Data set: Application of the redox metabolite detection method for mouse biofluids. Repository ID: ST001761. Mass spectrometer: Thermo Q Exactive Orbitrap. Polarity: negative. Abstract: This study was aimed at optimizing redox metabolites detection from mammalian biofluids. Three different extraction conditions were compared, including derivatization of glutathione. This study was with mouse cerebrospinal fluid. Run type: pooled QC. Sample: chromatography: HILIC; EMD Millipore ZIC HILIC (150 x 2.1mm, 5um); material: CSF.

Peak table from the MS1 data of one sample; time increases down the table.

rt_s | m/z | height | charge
604 | 138.986 | 2.0e5 | -
604 | 385.063 | 1.9e5 | 1
604 | 229.986 | 1.8e5 | -
604 | 260.993 | 1.6e5 | -
604 | 416.947 | 1.5e5 | -
604 | 321.985 | 9.7e4 | -
604 | 276.987 | 9.7e4 | -
604 | 275.013 | 9.7e4 | -
604 | 350.975 | 9.1e4 | -
604 | 110.991 | 8.5e4 | -
604 | 375.038 | 7.3e4 | -
604 | 458.903 | 6.9e4 | -
604 | 389.034 | 4.7e4 | -
604 | 302.052 | 4.7e4 | -
604 | 88.012 | 4.5e4 | -
604 | 278.999 | 4.5e4 | -
604 | 374.043 | 4.2e4 | -
604 | 335.976 | 3.8e4 | -
604 | 218.031 | 3.4e4 | -
604 | 208.046 | 3.2e4 | -
604 | 217.016 | 3.1e4 | -
604 | 151.001 | 2.7e4 | -
604 | 227.961 | 2.7e4 | -
604 | 460.901 | 2.6e4 | -
604 | 393.049 | 2.6e4 | -
604 | 288.917 | 2.4e4 | -
604 | 330.047 | 2.2e4 | -
604 | 286.978 | 2.2e4 | -
604 | 105.936 | 2.1e4 | -
606 | 426.955 | 1.4e5 | -
606 | 586.993 | 3.2e4 | -
607 | 164.057 | 1.6e5 | -
607 | 368.009 | 1.1e5 | 1
607 | 504.009 | 6.0e4 | 1
607 | 245.971 | 5.7e4 | -
607 | 274.104 | 4.2e4 | -
607 | 382.955 | 4.2e4 | -
607 | 427.011 | 3.1e4 | -
607 | 426.998 | 2.6e4 | -
607 | 442.976 | 2.5e4 | -
607 | 141.056 | 2.4e4 | -
607 | 225.186 | 2.2e4 | -
607 | 282.031 | 2.0e4 | -
607 | 487.021 | 1.8e4 | -
608 | 306.969 | 7.0e4 | -
608 | 637.050 | 3.5e4 | 1
609 | 83.014 | 1.4e5 | -
609 | 441.050 | 1.0e5 | 1
609 | 304.989 | 1.0e5 | 1
609 | 130.999 | 8.5e4 | -
609 | 246.977 | 6.3e4 | -
609 | 365.010 | 5.0e4 | -
609 | 301.018 | 5.0e4 | -
609 | 112.012 | 4.9e4 | -
609 | 406.033 | 4.3e4 | -
609 | 619.040 | 3.7e4 | 1
609 | 425.003 | 3.4e4 | -
609 | 372.971 | 3.2e4 | -
609 | 337.042 | 3.2e4 | -
609 | 293.997 | 3.1e4 | -
609 | 100.012 | 2.7e4 | -
609 | 245.007 | 2.4e4 | -
609 | 153.984 | 2.4e4 | -
609 | 212.075 | 2.0e4 | -
609 | 228.967 | 1.8e4 | -
610 | 423.040 | 2.5e5 | 1
610 | 281.028 | 1.4e5 | -
610 | 299.038 | 5.8e4 | 1
611 | 343.029 | 2.0e5 | 1
611 | 391.033 | 1.7e5 | 1
611 | 71.014 | 1.5e5 | -
611 | 409.044 | 1.4e5 | 1
611 | 361.039 | 9.9e4 | 1
611 | 419.068 | 9.6e4 | 1
611 | 251.017 | 9.2e4 | -
611 | 366.990 | 6.1e4 | -
611 | 358.994 | 5.5e4 | -
611 | 390.037 | 4.1e4 | -
611 | 408.047 | 3.7e4 | -
611 | 191.011 | 3.4e4 | -
611 | 147.024 | 3.4e4 | -
611 | 317.049 | 2.7e4 | -
611 | 186.956 | 2.6e4 | -
611 | 283.007 | 2.4e4 | -
611 | 366.978 | 2.3e4 | -
611 | 280.207 | 2.0e4 | -
611 | 133.014 | 2.0e4 | -
611 | 389.986 | 1.9e4 | -
612 | 233.007 | 2.8e4 | -
613 | 405.029 | 2.5e5 | -
613 | 294.994 | 9.1e4 | -
613 | 164.981 | 5.1e4 | -
613 | 207.015 | 4.9e4 | -
613 | 426.938 | 4.2e4 | -
613 | 427.054 | 4.2e4 | -
613 | 201.113 | 2.3e4 | -
613 | 121.041 | 2.3e4 | -
613 | 129.014 | 2.3e4 | -
613 | 502.980 | 1.8e4 | -
614 | 390.982 | 6.5e4 | -
614 | 384.051 | 3.7e4 | -
615 | 163.025 | 9.5e4 | -
615 | 263.017 | 4.4e4 | -
615 | 388.972 | 4.4e4 | -
615 | 166.044 | 3.7e4 | -
615 | 151.077 | 2.7e4 | -
615 | 168.955 | 2.7e4 | -
615 | 448.993 | 2.5e4 | -
615 | 144.030 | 2.3e4 | -
615 | 123.009 | 2.2e4 | -
615 | 168.999 | 2.1e4 | -
615 | 655.061 | 2.1e4 | -
615 | 322.934 | 2.0e4 | -
617 | 252.994 | 7.8e4 | -
617 | 421.024 | 1.8e4 | -
618 | 213.002 | 1.2e5 | -
618 | 127.004 | 6.8e4 | -
618 | 286.970 | 4.0e4 | -
618 | 212.002 | 3.5e4 | -
618 | 88.988 | 2.5e4 | -
618 | 208.947 | 1.8e4 | -
620 | 105.019 | 2.1e5 | -
620 | 257.981 | 6.2e4 | -
620 | 184.977 | 5.1e4 | -
620 | 141.056 | 3.6e4 | -
620 | 231.000 | 2.8e4 | -
620 | 396.971 | 2.5e4 | -
620 | 145.087 | 1.9e4 | -
620 | 224.028 | 1.8e4 | -
622 | 380.048 | 4.2e4 | -
622 | 211.134 | 2.5e4 | -
622 | 165.997 | 2.3e4 | -
622 | 163.077 | 2.2e4 | -
622 | 112.999 | 2.0e4 | -
624 | 179.989 | 2.5e4 | -
624 | 173.046 | 1.8e4 | -
626 | 96.977 | 9.0e4 | -
626 | 247.031 | 5.2e4 | -
626 | 103.004 | 5.1e4 | -
626 | 275.125 | 2.5e4 | -
626 | 130.015 | 2.3e4 | -
626 | 123.902 | 1.9e4 | -
626 | 312.915 | 1.8e4 | -
629 | 134.047 | 2.9e4 | -
629 | 280.207 | 2.6e4 | -
629 | 254.943 | 2.2e4 | -
629 | 144.976 | 1.9e4 | -
629 | 258.945 | 1.9e4 | -
631 | 188.939 | 1.3e5 | -
631 | 96.985 | 2.9e4 | -
631 | 194.940 | 2.3e4 | -
631 | 193.035 | 1.9e4 | -
633 | 90.971 | 2.4e5 | -
633 | 145.014 | 1.4e5 | -
633 | 228.932 | 1.4e5 | -
633 | 198.986 | 7.3e4 | -
633 | 140.966 | 5.5e4 | -
633 | 182.010 | 5.2e4 | -
633 | 246.930 | 4.6e4 | -
633 | 114.020 | 3.1e4 | -
633 | 184.968 | 3.1e4 | -
633 | 320.896 | 2.8e4 | -
633 | 134.973 | 2.7e4 | -
634 | 294.083 | 2.3e4 | -
635 | 110.025 | 2.6e5 | -
635 | 222.915 | 1.2e5 | -
635 | 162.960 | 1.2e5 | -
635 | 206.950 | 8.4e4 | -
635 | 180.958 | 6.1e4 | -
635 | 328.880 | 4.0e4 | -
635 | 154.087 | 2.8e4 | -
635 | 163.113 | 2.6e4 | -
635 | 280.904 | 2.4e4 | -
635 | 183.139 | 2.4e4 | -
635 | 108.046 | 2.0e4 | -
635 | 288.918 | 2.0e4 | -
635 | 400.868 | 1.9e4 | -
635 | 306.898 | 1.9e4 | -
635 | 123.056 | 1.9e4 | -
637 | 257.981 | 2.3e5 | -
637 | 133.014 | 1.5e5 | -
637 | 332.063 | 9.7e4 | -
637 | 262.908 | 6.3e4 | -
637 | 458.903 | 6.0e4 | -
637 | 426.938 | 5.5e4 | -
637 | 259.985 | 4.5e4 | -
637 | 364.991 | 4.5e4 | -
637 | 244.906 | 4.3e4 | -
637 | 177.029 | 3.2e4 | -
637 | 294.904 | 3.1e4 | -
637 | 416.947 | 2.9e4 | -
637 | 173.958 | 2.9e4 | -
637 | 334.896 | 2.8e4 | -
637 | 174.955 | 2.7e4 | -
637 | 256.890 | 2.1e4 | -
637 | 229.987 | 1.9e4 | -
638 | 345.058 | 2.4e4 | -
639 | 154.947 | 9.9e4 | -
639 | 298.914 | 3.6e4 | -
639 | 273.073 | 3.2e4 | -
639 | 213.143 | 2.2e4 | -
639 | 197.958 | 2.0e4 | -
639 | 168.976 | 2.0e4 | -
639 | 151.051 | 1.9e4 | -
639 | 188.020 | 1.9e4 | -
639 | 148.962 | 1.8e4 | -
642 | 221.182 | 3.0e4 | -
642 | 112.004 | 2.4e4 | -
644 | 173.009 | 2.2e5 | -
644 | 306.986 | 1.5e5 | -
644 | 390.919 | 1.9e4 | -
644 | 174.017 | 1.8e4 | -
646 | 365.036 | 4.7e4 | -
646 | 217.036 | 2.7e4 | -
646 | 220.936 | 2.4e4 | -
646 | 112.988 | 2.2e4 | -
646 | 201.113 | 2.2e4 | -
646 | 173.046 | 2.0e4 | -
646 | 308.969 | 2.0e4 | -
646 | 125.097 | 2.0e4 | -
648 | 257.981 | 4.7e4 | -
648 | 502.966 | 3.4e4 | -
648 | 518.929 | 2.7e4 | -
648 | 172.986 | 2.7e4 | -
648 | 244.970 | 2.4e4 | -
648 | 94.038 | 2.4e4 | -
648 | 262.153 | 2.2e4 | -
648 | 326.974 | 1.9e4 | -
649 | 388.966 | 4.2e4 | -
650 | 206.989 | 1.7e5 | -
650 | 480.983 | 1.5e5 | 1
650 | 75.009 | 1.3e5 | -
650 | 310.988 | 1.0e5 | -
650 | 452.982 | 5.8e4 | -
650 | 161.046 | 4.6e4 | -
650 | 496.946 | 3.8e4 | -
650 | 309.992 | 3.7e4 | -
650 | 407.028 | 3.7e4 | -
650 | 72.993 | 3.2e4 | -
650 | 689.009 | 2.8e4 | -
650 | 348.956 | 2.6e4 | -
650 | 261.949 | 2.4e4 | -
650 | 123.009 | 2.3e4 | -
650 | 306.945 | 2.1e4 | -
650 | 125.061 | 2.0e4 | -
650 | 119.035 | 1.9e4 | -
650 | 425.039 | 1.8e4 | -
650 | 288.976 | 1.8e4 | -
652 | 387.016 | 2.0e4 | -
653 | 459.001 | 2.3e5 | 1
653 | 284.954 | 9.0e4 | -
653 | 474.964 | 7.9e4 | 1
653 | 134.047 | 2.9e4 | -
653 | 710.989 | 2.9e4 | -
653 | 326.961 | 2.6e4 | -
653 | 201.038 | 2.6e4 | -
654 | 422.027 | 1.2e5 | -
654 | 351.038 | 2.0e4 | -
655 | 96.977 | 9.5e4 | -
655 | 228.984 | 6.9e4 | -
655 | 250.979 | 5.5e4 | -
655 | 244.962 | 5.5e4 | -
655 | 239.004 | 5.1e4 | -
655 | 135.034 | 3.4e4 | -
655 | 167.038 | 2.4e4 | -
655 | 726.956 | 2.4e4 | -
655 | 421.024 | 2.3e4 | -
655 | 78.959 | 2.0e4 | -
655 | 391.033 | 2.0e4 | -
655 | 221.118 | 1.9e4 | -
656 | 262.972 | 5.5e4 | -
657 | 368.009 | 6.9e4 | -
657 | 169.087 | 4.2e4 | -
657 | 201.002 | 4.1e4 | -
657 | 363.068 | 3.9e4 | -
657 | 458.988 | 3.3e4 | -
657 | 223.077 | 1.9e4 | -
658 | 578.960 | 1.4e5 | 1
658 | 268.977 | 3.7e4 | -
658 | 546.987 | 2.2e4 | -
658 | 372.004 | 2.0e4 | -
659 | 306.985 | 1.0e5 | -
659 | 332.063 | 8.0e4 | -
659 | 257.981 | 6.6e4 | -
659 | 176.020 | 6.4e4 | -
659 | 365.084 | 5.7e4 | 1
659 | 94.993 | 4.8e4 | -
659 | 268.989 | 3.3e4 | -
659 | 299.044 | 3.0e4 | -
659 | 213.150 | 2.2e4 | -
659 | 74.025 | 2.1e4 | -
659 | 173.118 | 1.9e4 | -
659 | 126.092 | 1.8e4 | -
661 | 96.970 | 1.1e5 | -
661 | 290.971 | 8.9e4 | -
661 | 104.035 | 6.9e4 | -
661 | 350.926 | 5.1e4 | -
661 | 112.988 | 2.7e4 | -
661 | 199.134 | 2.6e4 | -
661 | 142.999 | 2.5e4 | -
661 | 192.023 | 2.2e4 | -
661 | 198.002 | 2.1e4 | -
661 | 169.135 | 1.8e4 | -
661 | 192.103 | 1.8e4 | -
663 | 356.943 | 4.8e4 | -
664 | 257.981 | 8.0e4 | 1
664 | 426.937 | 5.4e4 | -
664 | 136.017 | 1.9e4 | -
665 | 306.985 | 1.4e5 | -
665 | 364.991 | 2.5e4 | -
666 | 115.004 | 7.7e4 | -
666 | 380.048 | 2.2e4 | -
666 | 108.004 | 2.0e4 | -
666 | 155.993 | 2.0e4 | -
666 | 260.992 | 1.9e4 | -
666 | 111.028 | 1.9e4 | -
668 | 336.899 | 2.6e4 | -
668 | 172.970 | 2.4e4 | -
668 | 143.035 | 1.8e4 | -
668 | 152.044 | 1.8e4 | -
670 | 96.977 | 7.1e4 | -
670 | 406.903 | 3.5e4 | -
670 | 158.944 | 2.3e4 | -
670 | 145.087 | 2.2e4 | -
670 | 183.139 | 2.0e4 | -
670 | 153.031 | 1.8e4 | -
671 | 396.961 | 7.8e4 | -
671 | 257.981 | 4.9e4 | -
672 | 212.002 | 2.7e4 | -
672 | 396.936 | 2.4e4 | -
677 | 76.970 | 2.4e5 | -
677 | 90.971 | 2.3e5 | -
677 | 118.999 | 1.1e5 | -
677 | 296.883 | 1.9e4 | -
677 | 221.118 | 1.8e4 | -
679 | 213.143 | 2.5e4 | -
679 | 163.077 | 2.1e4 | -
681 | 99.009 | 1.3e5 | -
681 | 174.955 | 2.9e4 | -
681 | 224.916 | 2.3e4 | -
681 | 314.886 | 2.3e4 | -
683 | 306.986 | 1.1e5 | -
683 | 244.906 | 3.7e4 | -
683 | 110.991 | 2.4e4 | -
683 | 312.914 | 2.4e4 | -
683 | 364.991 | 2.3e4 | -
683 | 416.947 | 2.0e4 | -
683 | 199.991 | 1.8e4 | -
683 | 340.204 | 1.8e4 | -
683 | 108.004 | 1.8e4 | -
685 | 96.009 | 2.3e4 | -
685 | 158.976 | 2.0e4 | -
685 | 190.919 | 1.8e4 | -
687 | 310.878 | 2.4e4 | -
688 | 328.880 | 4.7e4 | -
688 | 111.020 | 3.3e4 | -
688 | 134.047 | 2.5e4 | -
688 | 150.962 | 2.5e4 | -
688 | 148.962 | 2.3e4 | -
688 | 143.035 | 2.2e4 | -
688 | 119.035 | 2.2e4 | -
688 | 126.093 | 2.1e4 | -
688 | 144.976 | 2.1e4 | -
688 | 207.139 | 2.0e4 | -
689 | 306.985 | 4.7e4 | -
690 | 169.087 | 3.7e4 | -
690 | 125.061 | 2.6e4 | -
690 | 188.020 | 2.2e4 | -
690 | 125.097 | 2.2e4 | -
690 | 111.028 | 1.8e4 | -
692 | 334.896 | 3.6e4 | -
692 | 123.045 | 2.1e4 | -
692 | 97.030 | 2.1e4 | -
692 | 120.972 | 1.8e4 | -
694 | 96.977 | 8.7e4 | -
694 | 234.932 | 3.4e4 | -
694 | 362.084 | 3.2e4 | -
694 | 112.040 | 2.5e4 | -
694 | 201.113 | 1.9e4 | -
694 | 212.075 | 1.8e4 | -
694 | 173.118 | 1.8e4 | -
696 | 129.019 | 2.4e5 | -
696 | 287.953 | 1.1e5 | -
696 | 128.968 | 4.6e4 | -
696 | 168.961 | 2.8e4 | -
696 | 326.188 | 2.8e4 | -
696 | 108.004 | 2.1e4 | -
698 | 356.874 | 1.9e4 | -
699 | 111.009 | 1.7e5 | -
699 | 110.970 | 1.4e5 | -
699 | 216.934 | 1.0e5 | -
699 | 144.946 | 6.1e4 | -
699 | 184.938 | 6.0e4 | -
699 | 257.981 | 5.4e4 | -
699 | 89.991 | 2.8e4 | -
699 | 222.935 | 2.3e4 | -
699 | 223.134 | 2.2e4 | -
699 | 155.993 | 2.1e4 | -
699 | 274.925 | 2.1e4 | -
699 | 365.931 | 2.0e4 | -
